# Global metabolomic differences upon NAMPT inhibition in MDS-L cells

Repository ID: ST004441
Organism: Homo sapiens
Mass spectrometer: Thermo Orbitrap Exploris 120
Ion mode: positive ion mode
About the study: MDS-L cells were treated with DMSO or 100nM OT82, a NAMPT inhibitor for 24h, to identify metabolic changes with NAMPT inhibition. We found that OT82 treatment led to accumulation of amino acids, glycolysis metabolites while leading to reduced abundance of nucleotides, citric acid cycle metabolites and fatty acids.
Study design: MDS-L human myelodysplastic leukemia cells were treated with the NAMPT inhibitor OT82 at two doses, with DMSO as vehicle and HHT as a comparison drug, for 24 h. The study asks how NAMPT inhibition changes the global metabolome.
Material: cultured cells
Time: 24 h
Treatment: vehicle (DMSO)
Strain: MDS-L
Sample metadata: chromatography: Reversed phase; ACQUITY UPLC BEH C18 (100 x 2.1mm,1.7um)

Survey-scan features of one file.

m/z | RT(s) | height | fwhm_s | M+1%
112.520 | 128 | 7.5e4 | 1 | -
359.240 | 128 | 6.2e4 | 2 | -
470.332 | 128 | 4.6e4 | 2 | -
165.113 | 128 | 4.5e4 | 8 | -
168.919 | 128 | 4.5e4 | 3 | -
321.240 | 128 | 3.7e4 | 2 | -
116.107 | 128 | 3.5e4 | 3 | -
287.889 | 128 | 3.0e4 | 2 | -
279.157 | 128 | 4.6e5 | 2 | 16
558.421 | 128 | 2.3e5 | 2 | 31
99.055 | 128 | 2.3e5 | 3 | -
90.507 | 128 | 1.6e5 | 3 | -
315.214 | 128 | 1.5e5 | 3 | -
128.118 | 128 | 1.4e5 | 2 | -
297.133 | 128 | 1.3e5 | 4 | -
126.103 | 128 | 1.1e5 | 2 | -
493.241 | 128 | 9.8e4 | 3 | -
293.232 | 128 | 9.7e4 | 2 | -
163.098 | 128 | 8.2e4 | 2 | -
179.093 | 128 | 8.2e4 | 2 | -
291.157 | 128 | 7.6e4 | 9 | -
439.209 | 128 | 7.6e4 | 2 | -
302.233 | 128 | 6.1e4 | 2 | -
475.288 | 128 | 5.7e4 | 1 | -
255.232 | 128 | 4.6e4 | 3 | -
125.071 | 128 | 4.3e4 | 2 | -
445.314 | 128 | 3.2e4 | 1 | -
304.894 | 128 | 3.4e5 | 6 | -
158.964 | 128 | 2.8e5 | 5 | -
453.189 | 128 | 2.7e5 | 3 | 19
362.926 | 128 | 2.6e5 | 5 | -
330.337 | 128 | 2.1e5 | 2 | 23
418.280 | 128 | 1.7e5 | 2 | 19
446.311 | 128 | 1.4e5 | 2 | 27
311.185 | 128 | 9.5e4 | 1 | -
274.201 | 128 | 9.3e4 | 2 | -
225.149 | 128 | 6.9e4 | 1 | -
431.207 | 128 | 6.6e4 | 3 | -
508.857 | 128 | 4.9e4 | 2 | -
310.259 | 128 | 4.4e4 | 2 | -
396.332 | 128 | 3.7e4 | 1 | -
269.138 | 128 | 3.2e4 | 2 | -
242.925 | 128 | 2.9e4 | 2 | -
126.055 | 128 | 2.8e4 | 1 | -
299.183 | 129 | 3.1e5 | 5 | 13
198.185 | 129 | 2.5e5 | 2 | -
430.914 | 129 | 1.9e5 | 6 | -
448.291 | 129 | 1.8e5 | 17 | 25
314.305 | 129 | 1.7e5 | 2 | 24
327.008 | 129 | 1.7e5 | 2 | -
329.005 | 129 | 1.6e5 | 1 | -
294.939 | 129 | 1.4e5 | 5 | -
424.342 | 129 | 8.7e4 | 2 | -
322.259 | 129 | 8.2e4 | 4 | -
420.885 | 129 | 6.6e4 | 8 | -
610.185 | 129 | 5.8e4 | 7 | -
225.196 | 129 | 5.3e4 | 2 | -
367.173 | 129 | 4.2e4 | 2 | -
305.209 | 129 | 3.9e4 | 2 | -
476.264 | 129 | 3.7e4 | 2 | -
660.490 | 129 | 3.4e4 | 1 | -
224.012 | 129 | 3.1e4 | 2 | -
99.014 | 129 | 2.3e5 | 2 | -
433.255 | 129 | 2.0e5 | 1 | -
507.257 | 129 | 1.1e5 | 2 | -
112.520 | 129 | 7.9e4 | 1 | -
313.321 | 129 | 5.8e4 | 1 | -
335.220 | 129 | 5.7e4 | 3 | -
530.390 | 129 | 4.4e4 | 1 | -
321.204 | 129 | 3.8e4 | 1 | -
611.185 | 129 | 3.7e4 | 1 | -
404.220 | 129 | 1.7e5 | 1 | -
298.347 | 129 | 1.3e5 | 1 | -
262.086 | 129 | 8.6e4 | 1 | -
486.364 | 129 | 6.8e4 | 1 | -
194.154 | 129 | 6.0e4 | 2 | -
147.984 | 129 | 3.7e4 | 3 | -
823.380 | 129 | 2.2e5 | 1 | 61
90.008 | 129 | 1.3e5 | 5 | -
456.353 | 129 | 1.0e5 | 2 | -
209.154 | 129 | 9.4e4 | 2 | -
556.406 | 129 | 5.7e4 | 1 | -
119.086 | 130 | 5.0e5 | 1 | -
299.149 | 130 | 4.0e5 | 2 | 16
446.254 | 130 | 3.6e5 | 1 | -
165.076 | 130 | 2.6e5 | 2 | -
256.582 | 130 | 2.6e5 | 2 | -
135.079 | 130 | 1.2e5 | 1 | -
572.359 | 130 | 7.3e4 | 1 | -
82.048 | 130 | 6.8e4 | 5 | -
265.089 | 130 | 6.7e4 | 1 | -
361.366 | 130 | 3.3e4 | 2 | -
494.254 | 130 | 5.0e5 | 1 | 42
135.081 | 130 | 3.4e5 | 2 | -
649.274 | 130 | 3.1e5 | 1 | 93
537.119 | 130 | 1.7e5 | 2 | -
244.074 | 130 | 1.4e5 | 1 | -
119.087 | 130 | 1.2e5 | 1 | -
919.385 | 130 | 1.1e5 | 1 | -
462.249 | 130 | 1.0e5 | 1 | -
